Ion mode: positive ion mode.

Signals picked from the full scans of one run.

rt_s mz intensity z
454 719.696 3.8e5 1
454 719.910 1.3e5 1
454 741.403 1.0e5 -
454 720.042 9.2e4 1
454 719.426 5.6e6 1
455 717.409 2.1e6 1
455 343.195 1.5e5 1
455 259.170 9.1e4 1
455 717.678 7.4e4 1
455 305.248 4.7e6 1
455 804.549 7.2e5 1
455 287.239 5.3e5 -
455 830.565 2.5e5 1
455 269.227 1.9e5 -
455 778.534 1.8e5 1
455 780.550 1.8e5 1
455 361.166 1.6e5 1
455 828.550 1.6e5 1
455 349.211 1.2e5 1
455 305.565 1.0e5 1
455 288.239 9.1e4 1
455 221.154 8.4e4 1
455 733.380 8.2e4 1
455 235.169 4.7e4 -
455 754.533 4.7e4 1
456 725.554 4.8e5 1
456 752.521 7.8e4 1
456 788.614 4.6e4 -
456 703.572 3.5e5 1
456 787.601 5.0e4 -
456 480.346 3.3e5 1
456 502.326 4.2e4 1
457 368.426 7.3e4 1
459 331.262 9.7e5 1
459 387.182 4.2e4 1
460 552.402 9.0e4 1
460 375.227 4.7e4 1
461 574.382 1.4e5 1
461 341.306 5.4e4 1
461 263.237 1.2e6 1
461 245.227 3.1e5 1
461 786.599 1.6e5 -
461 281.247 5.3e4 -
461 730.538 4.4e4 -
462 782.569 2.2e6 1
462 804.549 1.6e6 1
462 725.554 1.0e6 1
462 808.582 8.3e5 1
462 830.565 5.1e5 1
462 760.586 5.0e5 1
462 778.534 3.7e5 1
462 780.549 3.4e5 1
462 828.550 2.9e5 1
462 756.551 2.1e5 1
462 337.169 1.8e5 1
462 752.521 1.5e5 1
462 754.534 8.8e4 1
462 782.851 8.7e4 1
462 834.594 6.4e4 1
462 583.322 5.8e4 1
462 768.571 5.3e4 1
462 804.839 4.9e4 1
462 854.563 4.6e4 1
462 766.561 4.6e4 1
462 697.523 7.7e4 1
464 623.318 8.8e4 1
464 313.276 1.0e5 1
465 198.185 6.7e4 -
467 510.354 3.2e5 1
467 532.344 8.4e4 1
468 282.222 1.3e5 1
468 574.387 1.0e6 1
468 552.642 7.8e4 1
468 552.401 1.7e6 1
469 331.264 5.9e4 1
470 536.373 6.7e4 -
471 578.420 1.3e5 1
471 307.264 2.6e5 1
471 600.401 8.0e4 1
471 363.182 5.8e4 1
472 196.171 1.8e5 1
475 532.383 4.5e4 -
475 139.987 1.0e5 -
479 494.363 3.0e6 1
479 494.586 1.4e5 1
479 538.328 6.7e4 1
479 494.763 5.6e4 1
479 516.344 8.9e5 1
479 675.542 1.5e5 1
479 536.406 6.5e4 -
481 333.279 1.1e5 1
481 520.378 7.9e5 1
481 542.357 2.2e5 1
482 338.342 7.3e4 1
482 406.329 7.2e4 1
483 538.424 3.4e5 1
483 560.404 1.2e5 1
485 564.440 8.0e4 1
486 586.420 7.8e4 1
486 372.293 4.3e4 1
